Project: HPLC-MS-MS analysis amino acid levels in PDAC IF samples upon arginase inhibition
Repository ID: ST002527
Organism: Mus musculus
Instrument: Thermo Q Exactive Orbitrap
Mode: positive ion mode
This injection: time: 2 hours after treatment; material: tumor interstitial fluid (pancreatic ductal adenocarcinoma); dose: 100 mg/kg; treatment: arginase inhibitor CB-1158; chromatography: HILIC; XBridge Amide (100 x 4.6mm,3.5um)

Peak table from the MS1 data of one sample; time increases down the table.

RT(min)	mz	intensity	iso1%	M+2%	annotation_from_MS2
4.40	214.1411	2.7e6	9	-
4.40	230.1151	1.0e6	10	7
4.48	79.9897	2.4e6	-	-
4.48	247.1663	9.7e5	-	-
4.50	277.1045	1.0e6	-	-
4.55	83.0603	1.3e7	-	-
4.55	114.0661	2.7e6	-	-
4.55	132.1018	2.5e6	-	-
4.55	118.0861	1.2e6	-	-	C5H12NO2+
4.62	95.0603	1.3e6	-	-
4.67	475.3246	1.8e6	23	4
4.69	81.0447	4.6e6	-	-
4.69	114.0661	2.7e6	-	-
4.69	118.0861	1.1e6	-	-	C5H12NO2+
4.69	453.3427	9.8e5	26	4
4.94	285.2281	5.7e6	-	-
5.03	81.0447	5.1e6	-	-
5.03	79.9897	2.6e6	-	-
5.06	139.9146	1.9e6	-	-
5.06	95.0603	1.5e6	-	-
5.11	112.8957	1.9e6	-	-
5.11	358.3674	1.6e6	23	2
5.13	79.9897	3.8e6	-	-
5.13	346.3310	1.9e6	22	-
5.13	105.0423	1.8e6	4	-
5.18	387.1871	1.4e6	-	-
5.20	387.2134	2.0e8	18	3
5.20	192.1593	4.2e7	10	-	Triisopropanolamine, C9H21NO3 [M+H]+
5.20	304.2995	3.0e7	23	2	C21H38N+
5.20	332.3307	2.7e7	25	3	C23H42N+
5.20	425.1694	2.3e7	17	6
5.20	284.3309	9.0e6	21	2
5.20	230.2476	7.8e6	14	-
5.20	409.1953	5.4e6	16	2
5.20	360.3619	3.8e6	25	3
5.20	428.3730	2.9e6	26	-
5.20	448.3413	2.7e6	27	-
5.20	256.2996	2.2e6	13	-
5.20	370.2584	2.0e6	23	-
5.20	258.2790	1.7e6	16	-
5.23	83.0603	1.2e7	-	-
5.23	400.3413	7.9e6	24	-
5.23	426.3571	7.7e6	25	-
5.23	424.3414	4.9e6	27	-
5.23	300.2013	2.0e6	13	-
5.23	402.3574	1.7e6	25	-
5.23	344.2273	1.7e6	16	-
5.23	463.1251	1.5e6	16	14
5.23	388.2521	1.3e6	15	-
5.23	432.2796	1.1e6	20	-
5.23	430.3887	1.0e6	30	-
5.23	453.2088	1.0e6	20	-
5.23	409.1827	9.9e5	17	6
5.25	445.2666	7.6e6	18	3
5.25	195.1225	2.0e6	9	-
5.25	239.1486	1.5e6	9	-
5.25	256.1752	1.5e6	10	-
5.25	365.1566	1.1e6	17	-
5.25	321.1305	1.1e6	13	-
5.27	214.1411	3.2e6	8	-
5.27	398.3256	2.8e6	23	-
5.27	277.1045	1.7e6	11	8
5.27	233.2009	1.6e6	14	-
5.27	230.1150	1.5e6	8	7
5.27	233.0783	1.3e6	11	7
5.30	123.0551	5.4e7	7	-
5.30	83.0603	1.5e7	-	-
5.30	114.0661	2.5e6	-	-
5.32	227.1751	3.1e7	13	1
5.32	285.2281	2.3e7	15	1
5.32	265.1311	8.7e6	12	6
5.32	249.1571	5.4e6	13	-
5.32	396.3100	9.9e5	25	-
5.34	189.0521	1.2e6	5	5
5.39	372.3101	2.5e6	21	3
5.42	329.3157	1.8e6	19	2
5.42	136.9400	1.7e6	-	-
5.44	95.0603	1.5e6	-	-
5.46	370.2945	2.1e6	22	-
5.49	398.3118	4.2e6	20	3
5.49	340.2588	3.9e6	17	-	C18H34N3O3+
5.49	362.2408	2.6e6	17	2
5.49	378.2146	2.1e6	19	6
5.49	480.3440	9.8e5	27	-
5.51	83.0603	1.3e7	-	-
5.56	81.0447	4.5e6	-	-
5.56	136.9401	1.5e6	-	-
5.59	368.2789	1.2e6	22	-
5.63	114.0661	2.3e6	-	-
5.63	132.1018	2.0e6	-	-
5.68	353.2317	2.7e6	21	2	C20H33O5+
5.71	344.2789	1.1e6	19	-
5.73	438.2973	3.1e6	22	2
5.73	95.0603	1.2e6	-	-
5.75	496.3390	1.2e8	24	3	LPC 16:0, C24H50NO7P [M+H]+
5.75	83.0603	1.4e7	-	-
5.80	491.2990	1.1e7	26	6
5.80	301.2846	4.5e6	18	2
5.80	482.3600	3.4e6	26	5
5.80	494.3237	3.1e6	26	-
5.80	482.3239	2.8e6	23	4
5.83	453.3431	1.1e7	25	3	C24H45N4O4+
5.83	470.3696	2.0e6	28	4
5.83	300.1988	1.5e6	15	6
5.83	480.3082	9.9e5	25	-
5.85	475.3249	1.8e7	26	4
5.85	130.1590	6.7e6	8	-
5.85	454.2924	2.7e6	25	3
5.85	79.9896	2.4e6	-	-
5.85	468.3080	1.3e6	22	-
5.87	181.0282	6.3e6	-	-
5.87	95.0603	1.2e6	-	-
5.90	228.1744	5.2e6	16	1
5.90	316.2476	1.4e6	17	-
5.92	473.2638	1.5e6	-	-
5.94	314.2321	1.8e6	17	-	C17H32NO4+
5.94	387.2134	1.2e6	15	6
5.99	132.1018	2.3e6	-	-
5.99	153.0657	1.5e6	7	-
5.99	199.0385	1.2e6	-	-
5.99	118.0861	1.1e6	-	-	C5H12NO2+
6.02	155.1541	5.1e6	10	-	C9H19N2+
6.02	208.1541	3.2e6	8	-	C9H22NO4+
6.04	331.1510	1.2e6	12	-
6.09	288.2165	2.7e6	-	-
6.09	310.2008	1.9e6	18	-
6.11	479.8061	1.7e6	53	-
6.13	467.1795	1.7e8	18	4
6.13	484.2060	3.7e7	17	3	C16H40NO11P2+
6.13	489.1616	1.2e7	17	4	C16H36NaO11P2+
6.13	353.2315	2.6e6	21	3
6.13	388.2685	1.4e6	19	-
6.13	409.1979	1.2e6	15	-
6.16	79.9896	2.7e6	-	-
6.16	286.2008	1.4e6	17	-	C15H28NO4+
6.18	222.0547	3.1e6	9	-
6.18	146.1650	1.3e6	-	-	spermidine, C7H19N3 [M+H]+
6.21	83.0603	1.1e7	-	-
6.21	167.0789	1.5e6	6	-
6.21	203.1500	1.0e6	7	-
6.23	183.0528	2.8e6	-	-
6.23	81.0447	2.6e6	-	-
6.25	83.0603	8.5e6	-	-
6.25	61.0398	4.5e6	-	-
6.25	79.9896	3.3e6	2	10
6.25	202.1799	2.3e6	10	-
6.25	114.0661	2.0e6	-	-
6.25	158.1650	1.4e6	-	-
6.30	146.1650	8.3e6	7	-	spermidine, C7H19N3 [M+H]+
6.30	200.0340	6.0e6	5	1
6.30	105.0422	2.2e6	4	-
6.30	219.0398	1.8e6	9	-
6.30	241.0603	1.5e6	8	-
6.30	102.0661	1.3e6	4	-
6.30	118.0861	1.1e6	-	-	C5H12NO2+
6.32	83.0603	8.9e6	-	-
6.32	61.0398	6.1e6	1	-
6.32	90.0549	1.3e6	-	-
6.37	260.1854	3.9e6	13	-
6.40	83.0603	7.6e6	-	-
6.40	81.0447	2.3e6	-	-
6.42	61.0398	2.8e6	-	-
6.42	473.2636	1.2e6	27	-
6.52	178.1336	8.5e6	10	-
6.54	158.1650	2.8e6	8	-
6.54	140.0015	1.3e6	-	-
6.56	181.0281	1.2e7	6	-
6.56	245.2332	8.0e6	12	2
6.56	215.2227	6.8e6	11	1	C11H27N4+
6.56	257.2332	3.5e6	12	-
6.56	136.9401	3.5e6	2	-
6.56	241.0492	2.2e6	-	-
6.56	222.0047	1.7e6	6	-
6.56	237.9785	1.2e6	6	10
6.59	268.1036	1.6e6	10	-
6.61	203.2227	9.3e6	10	-
6.61	129.1385	1.2e6	7	-
6.63	175.0014	1.5e7	5	6
6.63	159.0275	6.0e6	5	2
6.63	152.0218	3.9e6	4	6
6.66	137.0456	6.3e7	5	2
6.66	114.0661	2.2e7	5	-
6.66	172.1190	9.9e6	6	-
6.66	64.0159	2.9e6	2	-
6.66	136.0481	2.6e6	3	32
6.66	200.0228	2.2e6	-	-
6.66	120.9661	2.0e6	-	-
6.66	165.0507	1.8e6	10	14
6.66	104.9922	1.4e6	-	-
6.66	118.0861	1.2e6	-	-	C5H12NO2+
6.68	246.1696	7.1e6	11	-
6.68	195.0986	4.8e6	6	8
6.68	200.1390	3.2e6	9	-
6.68	142.0860	2.7e6	6	-
6.68	227.1246	1.8e6	-	-
6.68	112.8956	1.4e6	-	-
6.68	96.9217	9.7e5	-	-
6.71	250.1043	2.0e6	-	-
6.71	247.1662	1.9e6	-	-
6.71	302.1955	1.8e6	12	-
6.71	100.1119	1.2e6	6	-
6.71	153.0899	9.7e5	-	-
6.83	150.1123	5.0e6	6	-
6.86	158.1537	1.6e6	9	-
6.91	232.1539	1.8e7	12	1	CAR 4:0, C11H21NO4 [M+H]+
6.99	166.0860	2.3e6	-	-
7.02	160.1330	1.5e6	8	-
7.04	137.0456	3.0e7	5	-
7.04	269.0877	1.6e7	10	1
7.04	134.0269	5.4e6	4	5
7.07	166.0860	7.0e7	10	-	C9H11NO2 [M+H]+
7.07	307.0433	1.1e7	11	6
7.07	327.1404	8.5e6	12	-
7.07	291.0694	2.0e6	10	-
7.07	79.9896	1.4e6	-	-
7.09	205.0968	4.1e7	12	-	Tryptophan, C11H12N2O2 [M+H]+
7.09	188.0703	1.2e7	11	-
7.09	90.0549	1.7e6	-	-
7.09	118.0861	1.5e6	-	-	C5H12NO2+
7.09	153.0899	1.2e6	-	-
7.09	117.1133	1.1e6	-	-
7.11	176.1131	1.4e8	-	-
7.11	129.1045	2.2e7	-	-
7.11	175.1100	1.1e7	-	-
7.11	120.0806	1.0e7	10	12
7.11	128.1012	1.6e6	-	-
7.14	220.1175	2.9e6	9	-
7.16	86.0963	1.0e7	5	-
7.16	83.0603	6.8e6	-	-
7.16	79.9896	2.0e6	-	-
7.16	173.1282	1.3e6	9	-
7.16	139.1244	1.1e6	-	-
7.18	132.1017	1.7e8	0	-
7.18	133.1051	1.1e7	2	-
7.18	138.1156	6.2e6	-	-
7.21	118.1224	1.0e6	8	-
7.23	201.0519	1.2e6	6	-
7.23	150.9765	1.1e6	-	-
7.23	135.0026	1.1e6	-	-
7.26	265.0807	4.8e6	7	3
7.26	281.0545	4.3e6	8	13
7.26	303.0362	1.1e6	11	7
7.26	374.1928	9.8e5	-	-
7.28	218.1382	4.8e7	10	1
7.28	243.0987	2.7e7	7	3
7.28	244.0924	8.3e6	9	1
7.28	134.1173	3.3e6	6	-
7.28	302.1451	3.0e6	11	-
7.28	202.1182	2.9e6	7	-
7.28	112.0504	2.7e6	5	3
7.28	114.0661	2.4e6	-	-
7.28	247.1661	1.5e6	13	-
7.28	487.1772	1.1e6	20	-
7.30	282.0481	3.4e6	17	8
7.30	116.0705	1.9e6	-	-
7.30	266.0742	1.6e6	11	-
7.32	139.1188	1.7e8	-	-
7.32	83.0602	6.8e6	-	-
7.32	158.1649	2.6e6	9	-
7.32	381.2099	1.4e6	13	-
7.35	92.1101	9.6e6	-	-
7.35	146.1649	8.3e6	8	-
7.35	86.0963	7.5e6	-	-
7.40	181.0281	8.9e6	-	-
7.40	203.2227	8.9e6	10	-
7.40	245.2331	7.9e6	12	2
7.40	139.0502	4.5e6	7	-
7.40	215.2226	4.4e6	11	-
7.40	257.2331	2.9e6	13	-
7.40	165.0506	1.4e6	-	-
7.40	129.1385	1.2e6	8	-
7.40	211.2729	9.8e5	10	-
7.40	199.0565	9.6e5	-	-
7.42	79.9896	3.3e6	-	-
7.42	105.0422	2.7e6	4	-
7.42	200.0227	1.9e6	-	-
7.44	64.0159	4.3e6	2	-
7.47	104.1068	1.1e7	-	-
7.47	222.0546	1.7e6	9	-
7.47	262.1645	1.5e6	12	-
7.49	118.0860	2.8e8	0	-
7.49	156.0717	8.7e7	-	-
7.49	176.1390	6.4e7	7	-
7.49	150.0581	3.6e7	5	4	Methionine, C5H11NO2S [M+H]+
7.49	138.0484	8.4e6	-	-
7.49	133.0316	3.9e6	5	4
7.49	158.0676	3.7e6	-	-
7.49	155.0685	3.6e6	-	-
7.49	241.0491	1.8e6	-	-
7.49	109.0632	1.5e6	-	-
7.49	112.8955	1.2e6	-	-
7.49	122.0972	1.1e6	-	-
7.49	120.9660	1.1e6	-	-
7.49	216.0095	1.1e6	-	-
7.49	104.9921	1.1e6	-	-
7.49	96.9217	9.8e5	-	-
7.49	222.0045	9.7e5	7	-
7.51	119.0894	1.4e7	2	1
7.51	144.1017	1.6e6	9	-
7.51	136.9400	1.6e6	-	-
7.51	257.1467	1.4e6	12	-
7.54	156.0420	3.4e7	5	6
7.54	140.0680	2.4e7	5	-
7.54	235.1648	1.9e6	9	-
7.54	273.1207	1.0e6	8	-
7.56	118.0910	1.5e6	6	62
7.61	221.1855	5.6e7	10	-
7.61	140.0015	1.0e6	-	-
7.63	207.2062	1.1e6	-	-
7.66	104.1068	2.9e8	0	-	C5H14NO [M]+
7.66	105.1101	1.5e7	4	-
7.66	243.1830	5.6e6	11	28
7.66	226.1045	5.3e6	9	-
7.66	242.0784	4.6e6	10	6
7.66	72.0807	2.1e6	-	-
7.66	307.2220	1.8e6	14	-
7.66	77.0911	1.3e6	-	-
7.68	204.1227	1.5e8	9	1	C9H18NO4+
7.70	192.1081	4.8e7	-	-
7.70	182.0809	1.9e7	8	-	C9H12NO3+
7.70	64.0159	3.3e6	-	-
7.70	191.1047	3.0e6	-	-
7.70	174.0846	2.9e6	-	-
7.70	145.0993	2.8e6	-	-
7.70	148.0965	1.5e6	7	-
7.70	165.0544	1.4e6	9	-
7.70	136.0755	1.3e6	10	-
7.73	248.1488	1.9e6	9	-
7.73	185.9594	1.8e6	-	-
7.73	317.1223	1.3e6	-	-
7.73	201.9333	1.0e6	-	-
7.75	124.1000	4.8e7	0	-
7.75	77.0911	4.4e6	-	-
7.75	138.0548	2.3e6	8	-
7.75	123.0965	1.7e6	-	-
7.77	72.0807	6.0e6	4	-
7.77	104.1103	2.1e6	-	-
7.77	249.1143	2.0e6	-	-
7.77	141.0655	1.4e6	-	-
7.80	128.0174	1.8e7	2	-
7.80	104.1034	1.9e6	-	-
7.80	108.0111	1.6e6	-	-
7.82	122.0842	1.5e7	-	-
7.82	126.0163	2.4e6	-	-
7.82	126.0279	1.1e6	-	-
7.82	126.0726	9.8e5	-	-
7.85	167.0482	1.7e7	5	4
7.85	104.0707	8.0e6	4	-
7.85	127.0211	3.1e6	-	-
7.85	130.0859	2.1e6	-	-
7.85	104.1038	1.7e6	-	-
7.87	126.0217	4.2e8	0	4
7.87	251.0361	3.5e7	3	8
7.87	143.0482	3.1e7	2	4
7.87	376.0502	1.2e7	6	12
7.87	132.1016	9.8e6	-	-
7.87	127.0249	9.5e6	-	-
7.87	393.0768	2.1e6	8	12
7.87	127.0187	1.3e6	-	-
7.89	163.9775	9.7e6	2	5
7.89	148.0036	9.6e6	-	-
7.89	83.0602	6.8e6	-	-
7.89	398.0321	1.8e6	7	12
7.89	414.0070	1.5e6	8	18
7.89	104.1107	1.3e6	-	-
7.92	104.0706	6.2e6	5	-
7.94	70.0651	6.0e6	4	-
7.94	241.0847	3.8e6	8	-
7.94	247.0986	2.6e6	-	-
7.94	64.0159	2.2e6	-	-
7.96	116.0704	1.7e8	0	-	C5H10NO2+
7.96	122.0842	1.5e8	0	-
7.96	117.0738	1.0e7	6	-
7.96	130.0860	6.6e6	7	-
7.96	121.0810	5.2e6	-	-
7.96	75.0755	4.0e6	-	-
8.01	116.0739	1.1e6	11	-
8.01	122.0880	9.8e5	-	-
8.06	203.2227	3.0e6	9	-
8.06	247.0573	1.9e6	6	2
8.11	230.0954	2.2e7	9	4
8.11	268.0512	1.5e7	9	9
8.11	252.0773	7.7e6	9	4
8.11	83.0602	6.5e6	-	-
8.13	282.1191	1.9e6	10	-
8.20	104.1068	6.3e7	-	-
8.20	166.0860	4.0e6	9	-	C9H12NO2+
8.20	176.1279	2.9e6	7	-
8.20	241.1542	2.4e6	11	-
8.20	160.0966	9.6e5	8	-
8.23	146.1649	4.2e6	8	-
8.23	158.1649	2.6e6	8	-
8.23	122.0814	2.1e6	4	19
8.23	164.1278	1.1e6	7	-
8.25	90.0548	3.5e6	-	-
8.25	215.2226	2.0e6	11	-
8.28	137.0708	4.5e6	7	-
8.28	245.2332	3.5e6	12	-
8.28	257.2331	1.9e6	13	3
8.28	136.9400	1.4e6	-	-
